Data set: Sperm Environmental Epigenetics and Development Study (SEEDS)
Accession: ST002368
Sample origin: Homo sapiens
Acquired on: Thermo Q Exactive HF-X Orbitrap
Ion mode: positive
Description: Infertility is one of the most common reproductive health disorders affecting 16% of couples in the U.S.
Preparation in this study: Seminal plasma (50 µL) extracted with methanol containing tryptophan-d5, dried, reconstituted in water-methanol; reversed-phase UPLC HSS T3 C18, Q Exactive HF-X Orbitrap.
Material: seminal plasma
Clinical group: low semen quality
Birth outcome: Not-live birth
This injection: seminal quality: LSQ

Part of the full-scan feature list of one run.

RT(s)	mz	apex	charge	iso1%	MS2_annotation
38	134.0449	4.3e7	-	-
38	133.0609	3.4e7	-	-
38	131.0533	2.2e7	-	-
39	102.0551	6.5e7	-	-
40	121.0721	9.6e7	-	-
40	183.0865	8.8e7	-	-
40	205.0683	8.0e7	-	-
40	98.9843	6.2e7	-	-
40	204.0979	4.3e7	-	-
40	262.1033	3.1e7	-	-	C9H16N3O6+
40	129.0548	2.9e7	-	-
40	165.0759	2.0e7	-	-
41	203.0527	1.4e8	1	7
41	235.0925	1.2e8	1	8
41	204.0867	9.1e7	-	-	C8H14NO5+
41	304.1615	8.7e7	-	-	C11H22N5O5+
41	129.0660	5.9e7	-	-
41	97.0285	5.6e7	-	-
41	152.5846	5.6e7	-	-
41	145.0497	4.8e7	-	-
41	138.0550	4.0e7	-	-
41	87.0441	3.2e7	-	-
41	99.0441	2.0e7	-	-
42	327.1456	1.6e8	3	44
42	490.2153	9.2e7	2	50
42	205.0820	6.6e7	-	-	Glutamylglycine, C7H12N2O5 [M+H]+
42	276.1553	4.9e7	1	12
42	277.1400	2.7e7	-	-
43	132.0768	1.7e9	-	-
43	120.0657	1.8e8	-	-	C4H10NO3+
43	253.1295	8.2e7	1	12
44	276.1190	2.7e8	1	11	C10H18N3O6+
44	204.0868	2.5e8	1	9	C8H14NO5+
44	222.0973	1.1e8	1	8
44	186.0762	9.8e7	1	9	C8H12NO4+
44	244.0792	9.1e7	1	9	C8H15NNaO6+
44	320.1088	4.9e7	-	-	C11H18N3O8+
44	70.0652	4.4e7	-	-
44	263.0874	4.3e7	-	-
44	144.0657	4.0e7	1	6	C6H10NO3+
44	126.0551	2.2e7	1	5
45	249.1081	1.2e8	1	9
45	178.0711	1.9e7	-	-	C6H12NO5+
46	259.0925	1.9e8	-	-
46	244.1293	4.9e7	-	-	C10H18N3O4+
46	241.0820	3.5e7	-	-	C10H13N2O5+
46	74.0965	3.4e7	-	-
46	84.0445	3.1e7	-	-
46	293.0980	2.3e7	1	10	EDTA, C10H16N2O8 [M+H]+
46	102.0551	1.9e7	-	-
47	258.1449	2.4e8	1	12	C11H20N3O4+
47	160.1334	1.3e8	-	-	C8H18NO2+
47	314.1580	1.2e8	3	45
47	158.0814	7.0e7	-	-
47	118.1227	6.3e7	1	6
47	118.0864	6.3e7	-	-
47	188.1283	2.6e7	-	-
47	114.0915	2.4e7	-	-
47	130.0865	2.2e7	-	-
47	267.6296	2.2e7	2	22
47	202.0824	2.0e7	-	-
48	190.0712	4.8e7	1	8	C7H12NO5+
49	249.1081	7.9e7	1	10
50	175.0239	8.8e7	-	-	C6H7O6+
50	101.0234	4.7e7	-	-
50	141.0659	3.3e7	-	-	C6H9N2O2+
51	277.1030	3.0e8	1	11	.gamma.-Glutamyl-L-glutamic Acid, C10H16N2O7 [M+H]+
51	267.1087	6.4e7	1	11
52	215.0163	8.5e7	-	-
53	141.0660	2.2e8	1	7	C6H9N2O2+
53	123.0554	4.7e7	1	6	C6H7N2O+
53	177.0395	2.6e7	-	-	C6H9O6+
54	173.0922	7.0e7	1	8	C7H12N2O3 [M+H]+
54	369.1876	4.0e7	3	54
55	400.5182	5.7e7	3	56
55	244.0928	2.6e7	-	-
55	300.6404	2.4e7	-	-
57	72.0808	4.7e8	1	5
57	315.1662	7.1e7	1	13	C13H23N4O5+
57	252.0955	6.0e7	1	9
57	372.1877	3.6e7	1	15	C15H26N5O6+
57	140.0683	2.0e7	1	5
58	118.0863	3.2e9	1	5
58	219.0976	2.4e7	-	-
59	204.1232	1.8e9	1	10	C9H18NO4+
59	230.1136	5.3e8	1	10
59	196.0606	9.7e7	1	10
59	186.1126	7.3e7	1	9	C9H16NO3+
59	213.0870	5.4e7	1	9	C9H13N2O4+
59	195.0766	4.6e7	1	9	C9H11N2O3+
59	171.0765	4.3e7	1	7	C7H11N2O3+
59	212.1031	3.2e7	1	10	C9H14N3O3+
59	203.1028	1.9e7	1	13	C8H15N2O4+
60	353.1744	3.2e7	2	32
60	223.0637	2.3e7	-	-
61	224.6239	3.5e7	-	-
63	113.0347	2.5e7	-	-
63	174.9916	1.9e7	-	-
64	190.9639	2.8e7	-	-
65	155.0284	6.2e7	2	10
65	133.0319	5.8e7	-	-	C5H9O2S+
65	113.0210	2.3e7	-	-
66	151.0618	2.1e7	-	-
66	104.0530	1.9e7	1	3	C4H10NS+
67	208.0605	6.9e7	1	11	C10H10NO4+
68	129.0183	9.4e8	-	-	C5H5O4+
68	139.0027	5.4e8	1	6	C6H3O4+
68	147.0289	3.9e8	-	-	C5H7O5+
68	111.0078	1.9e8	1	5	C5H3O3+
68	157.0133	1.9e8	1	6	C6H5O5+
68	175.0238	1.6e8	1	7	C6H7O6+
68	193.0344	1.3e8	1	7	Citric acid, C6H8O7 [M+H]+
68	171.0289	3.0e7	1	7	C7H7O5+
68	437.9729	2.6e7	-	-
68	280.1390	2.6e7	-	-	C11H22NO7+
68	143.0340	1.9e7	1	6	C6H7O4+
70	129.0183	8.0e8	-	-	C5H5O4+
70	124.0395	3.4e7	-	-
71	169.0357	1.1e9	1	5
71	361.0625	4.3e7	1	11
73	215.0163	1.3e9	1	7
73	129.0184	7.8e8	-	-	C5H5O4+
73	407.0433	5.9e7	1	12	C12H16NaO14+
73	210.0609	5.7e7	1	7	Citric acid, C6H8O7 [M+NH4]+
73	148.0323	2.0e7	-	-
73	258.1084	1.9e7	1	12
74	187.1079	1.3e8	1	9
74	308.0212	1.1e8	2	20
74	438.9810	2.5e7	1	14
76	212.0079	4.5e7	2	15
76	116.0707	2.5e7	1	5
76	123.0554	2.0e7	-	-
77	137.0460	4.5e8	1	5
77	262.1285	4.8e7	1	11	C11H20NO6+
79	248.1493	1.2e8	-	-	CAR 4:0;O, C11H21NO5 [M+H]+
81	177.0579	4.3e8	1	6	C7H13O3S+
81	166.0725	1.3e8	-	-	C6H8N5O+
83	235.0609	9.8e8	1	6
83	130.0501	6.5e8	1	7	C5H8NO3+
83	335.0977	3.3e8	1	8
83	159.0474	2.6e8	1	7
83	135.0109	1.7e8	1	4	C4H7O3S+
83	306.1004	1.5e8	1	11	C12H20NO6S+
83	139.0503	6.8e7	1	5	C6H7N2O2+
83	232.0526	5.4e7	1	3
83	236.0607	5.0e7	1	23
83	261.0609	4.7e7	1	10
83	121.0398	4.4e7	-	-	C6H5N2O+
83	111.0110	4.3e7	-	-	C2H7O3S+
83	96.9953	3.2e7	-	-
83	338.0881	3.2e7	2	24
83	178.0576	2.2e7	1	13
83	149.0267	2.1e7	1	4	C5H9O3S+
85	130.0501	8.2e8	1	6	C5H8NO3+
85	84.0445	7.6e7	1	5
85	259.0925	3.5e7	1	9
88	139.0027	1.0e8	1	6	C6H3O4+
88	157.0134	4.7e7	1	7	C6H5O5+
91	310.1398	9.5e7	1	15
91	259.1038	6.4e7	1	10	Acadesine, C9H14N4O5 [M+H]+
93	217.1184	8.6e7	1	10	H-thr-pro-oh, C9H16N2O4 [M+H]+
94	153.0406	6.9e7	-	-
95	182.0813	5.6e9	1	9
95	136.0758	1.2e9	1	8	C8H10NO+
95	165.0548	1.0e9	1	10
95	119.0493	2.6e8	1	7
95	147.0442	2.3e8	1	10	C9H7O2+
95	91.0543	1.7e8	1	7
95	95.0492	1.1e8	1	6
95	248.1493	6.6e7	1	12	CAR 4:0;O, C11H21NO5 [M+H]+
95	121.0649	6.5e7	1	8	C8H9O+
95	363.1550	3.3e7	1	21	C18H23N2O6+
95	137.0599	2.3e7	1	8
96	123.0442	5.1e8	1	7
96	204.0632	3.0e7	1	9
96	118.0652	1.9e7	1	7	C8H8N+
97	136.0759	6.2e8	1	16	C8H10NO+
99	91.0543	3.8e7	-	-
103	217.1184	2.1e7	-	-	H-thr-pro-oh, C9H16N2O4 [M+H]+
103	203.2231	2.1e7	1	10	Spermine, C10H26N4 [M+H]+
104	113.0346	6.6e8	-	-
104	267.0587	2.3e8	1	10
104	245.0768	1.4e8	1	10
106	233.1132	4.9e7	-	-	C9H17N2O5+
107	132.1019	4.2e9	1	7
108	86.0965	1.1e9	1	7
108	235.0609	9.1e7	1	6
109	448.2039	1.9e7	1	23	C17H30N5O9+
112	139.0027	3.1e7	1	6
112	173.0786	3.1e7	-	-
114	86.0965	4.1e8	1	12
114	133.1053	1.6e8	1	5
115	132.1019	4.4e9	1	7
115	154.0840	6.5e7	1	6
117	132.1020	3.8e9	1	7
117	86.0965	8.3e8	1	6
121	133.1053	4.9e7	-	-
123	338.1690	2.4e7	2	29
124	127.0368	3.4e7	1	1
131	218.1388	3.6e8	-	-
135	331.1612	6.8e7	2	30
139	364.1565	4.3e7	3	57
141	118.1227	1.9e7	-	-
145	372.6672	4.0e7	2	31
147	395.6826	1.3e8	2	38
147	381.1567	4.0e7	2	31
154	168.0633	5.8e7	1	6
157	259.6321	4.8e7	-	-
159	331.1612	3.1e7	2	30
160	153.0660	3.0e8	1	7	C7H9N2O2+
160	175.0480	4.1e7	1	8
160	223.0637	1.9e7	-	-
163	395.6826	8.9e7	2	38
165	184.0606	4.4e8	1	9
165	206.0424	6.1e7	1	9
165	166.0500	6.1e7	1	8
166	185.6625	2.3e7	2	20
166	361.1717	2.0e7	-	-
174	262.1649	3.2e7	1	14	CAR 5:0;O, C12H23NO5 [M+H]+
180	182.0675	2.5e7	-	-	C6H8N5O2+
190	249.0765	6.6e7	1	8
190	173.0786	3.2e7	-	-
198	116.9860	2.1e7	-	-
202	166.0862	6.8e9	1	10
202	120.0809	3.2e9	1	0	C8H10N+
202	121.0842	2.9e8	1	3
202	188.0682	1.9e8	1	8
202	247.1288	8.1e7	1	10
202	131.0493	7.2e7	1	9	C9H7O+
202	107.0492	6.3e7	1	6
202	91.0543	3.2e7	-	-
202	95.0492	3.1e7	1	7	C6H7O+
202	167.0563	2.4e7	-	-
202	167.0837	2.2e7	-	-
202	210.0501	2.0e7	-	-
212	100.0758	2.5e7	-	-
213	167.0565	6.4e7	-	-
219	232.1544	5.5e8	-	-	CAR 4:0, C11H21NO4 [M+H]+
221	164.9846	2.7e7	-	-
225	233.1575	3.5e8	1	4
225	540.7753	2.5e7	-	-
225	232.1474	2.4e7	-	-
225	173.0809	2.4e7	1	9	C8H13O4+
227	311.1236	2.4e8	1	15	Glutamyltyrosine, C14H18N2O6 [M+H]+
227	492.4834	2.1e7	2	30
229	249.0765	3.5e8	1	7
229	191.0735	1.2e8	1	7
229	205.0891	3.2e7	1	9	C9H17O3S+
235	245.6473	2.5e8	-	-
236	247.1288	1.9e8	1	11	aspartylleucine, C10H18N2O5 [M+H]+
246	398.4735	9.8e7	2	39
246	398.7240	8.2e7	-	-
246	268.2145	4.6e7	-	-
247	494.9114	2.1e7	3	78
250	279.1340	1.5e8	1	15	tyrosyl-proline, C14H18N2O4 [M+H]+
250	242.1000	8.2e7	-	-
252	220.1181	1.1e8	-	-	pantothenic acid, C9H17NO5 [M+H]+
253	269.2224	3.1e7	-	-
255	164.9846	3.1e7	-	-
256	157.0837	8.6e7	-	-
256	116.9860	3.0e7	-	-
258	181.0721	8.6e7	-	-	Theobromine, C7H8N4O2 [M+H]+
259	552.7627	3.2e7	-	-
264	337.5296	5.9e8	3	53
264	409.5544	3.0e8	3	63
264	505.7911	9.7e7	2	51
267	468.8955	2.2e7	3	64
268	205.0972	1.1e9	1	12
268	188.0707	1.1e9	1	12
268	494.5020	1.0e8	2	54
268	494.7526	1.0e8	-	-
268	146.0601	8.2e7	-	-
268	144.0809	4.8e7	-	-
268	118.0652	4.3e7	-	-
268	384.1149	3.7e7	-	-	S-N6-succinyladenosine, C14H17N5O8 [M+H]+
268	659.3346	2.7e7	-	-
268	132.0809	2.6e7	-	-
268	227.0791	2.4e7	-	-
268	252.0727	1.9e7	-	-	C9H10N5O4+
269	520.0148	1.3e8	-	-
269	519.7641	1.2e8	2	61
271	276.1361	2.6e7	-	-
272	149.0123	2.2e7	-	-
277	116.0707	6.1e7	1	6
280	244.1543	4.4e7	-	-	CAR 5:1, C12H22NO4 [M]+
280	276.1804	2.0e7	-	-	CAR 6:0;O, C13H25NO5 [M+H]+
281	229.1547	6.1e8	1	13
281	445.2167	2.6e8	2	43
281	116.0707	6.8e7	1	5
283	251.1365	2.4e7	1	12
287	247.1441	8.1e7	-	-	Hypaphorine, C14H18N2O2 [M+H]+
287	188.0707	3.9e7	-	-
287	269.1260	2.5e7	-	-
287	517.2507	2.4e7	-	-
290	522.6673	2.1e7	-	-
292	380.6955	1.7e8	2	37
293	445.2169	3.2e7	-	-
294	181.0721	2.0e8	-	-
294	149.0123	2.5e7	-	-
296	116.9860	3.2e7	-	-
297	246.1700	4.9e8	1	13
300	690.6680	3.2e7	-	-
300	828.6006	3.0e7	-	-
300	828.4001	2.9e7	1	11
300	690.5010	2.7e7	3	94
300	828.8011	2.4e7	-	-
305	181.0721	3.8e7	1	7
305	149.0123	3.0e7	-	-
306	164.9846	3.5e7	-	-
311	642.7290	5.4e7	1	4
311	642.9294	4.8e7	-	-
311	643.1299	3.1e7	-	-
311	642.5286	3.1e7	1	17
311	535.7754	2.9e7	3	56
315	261.1446	5.3e8	-	-	gamma-Glutamylleucine, C11H20N2O5 [M+H]+
317	653.0730	3.0e7	-	-
317	652.8224	2.0e7	-	-
326	497.0638	4.0e8	-	-
326	621.0781	3.6e8	-	-
326	496.8639	3.2e8	-	-
326	620.8279	2.9e8	2	88
326	497.2639	2.7e8	-	-
326	497.4641	1.3e8	-	-
326	621.5788	1.3e8	-	-
326	827.7686	6.3e7	-	-
328	648.3352	2.5e7	-	-
328	648.5356	2.1e7	-	-
330	116.9860	3.3e7	-	-
331	149.0123	3.5e7	-	-
333	487.2514	5.4e8	2	50
336	295.1288	9.2e7	1	15
339	434.2023	2.5e7	3	70
340	265.1182	3.2e7	-	-	Phenylacetylglutamine, C13H16N2O4 [M+H]+
340	287.1002	2.8e7	-	-	Phenylacetylglutamine, C13H16N2O4 [M+Na]+
342	116.9860	3.5e7	-	-
343	149.0123	3.4e7	-	-
345	659.5759	3.5e7	2	43
345	659.3252	2.4e7	2	115
347	628.0858	1.9e8	-	-
347	502.6698	1.6e8	-	-
347	627.8354	1.4e8	2	90
347	502.4695	1.2e8	-	-
348	533.0404	3.4e8	-	-
348	532.7900	3.1e8	2	66
348	533.5415	9.4e7	-	-
348	710.0506	9.1e7	3	106
353	670.5825	1.1e8	2	44
353	670.3319	7.7e7	2	115
353	536.6673	5.0e7	-	-
353	536.8677	4.4e7	-	-
353	536.4668	3.8e7	-	-
353	537.0680	2.5e7	-	-
356	510.7667	2.7e7	-	-
356	510.5160	2.4e7	2	65
357	601.3197	4.8e7	-	-
357	116.9860	3.6e7	-	-
357	173.0289	1.9e7	-	-
362	195.0878	3.6e8	-	-
362	180.0656	2.3e7	-	-	4-Acetamidobenzoic acid, C9H9NO3 [M+H]+
363	149.0123	3.8e7	-	-
367	139.0730	2.0e7	-	-
368	263.1389	1.4e8	1	15
368	173.0289	2.0e7	-	-
368	163.9767	1.9e7	-	-
370	540.0484	1.6e8	-	-
370	539.7978	1.4e8	2	68
370	540.5496	4.3e7	-	-
370	719.3946	4.0e7	3	121
370	302.1961	2.2e7	1	14	C15H28NO5+
370	583.3012	1.9e7	-	-
371	260.2171	8.1e7	2	35
371	554.6798	2.9e7	-	-
371	554.8803	2.3e7	-	-
371	693.0980	2.2e7	-	-
371	554.4793	1.9e7	-	-
377	261.2248	8.1e7	2	32
377	139.0730	2.1e7	-	-
379	116.9860	3.8e7	-	-
379	173.0289	2.2e7	-	-
379	118.1227	1.9e7	-	-
380	164.9846	4.3e7	-	-
380	149.0123	4.1e7	-	-
380	577.8999	2.1e7	-	-
393	776.3970	2.7e7	-	-
393	776.6477	2.4e7	-	-
396	173.0289	2.2e7	-	-
398	164.9846	4.3e7	-	-
401	260.1856	8.3e7	1	14
401	683.6018	1.9e7	2	43
402	139.0730	2.5e7	-	-
404	116.9860	3.8e7	-	-
404	163.9767	2.0e7	-	-
409	457.6856	3.8e7	2	48
410	173.0289	2.3e7	-	-
412	139.0730	2.8e7	-	-
412	118.1227	2.0e7	-	-
415	164.9846	4.4e7	-	-
418	690.8605	2.4e7	-	-
421	849.1710	2.8e7	-	-
421	849.4218	2.7e7	-	-
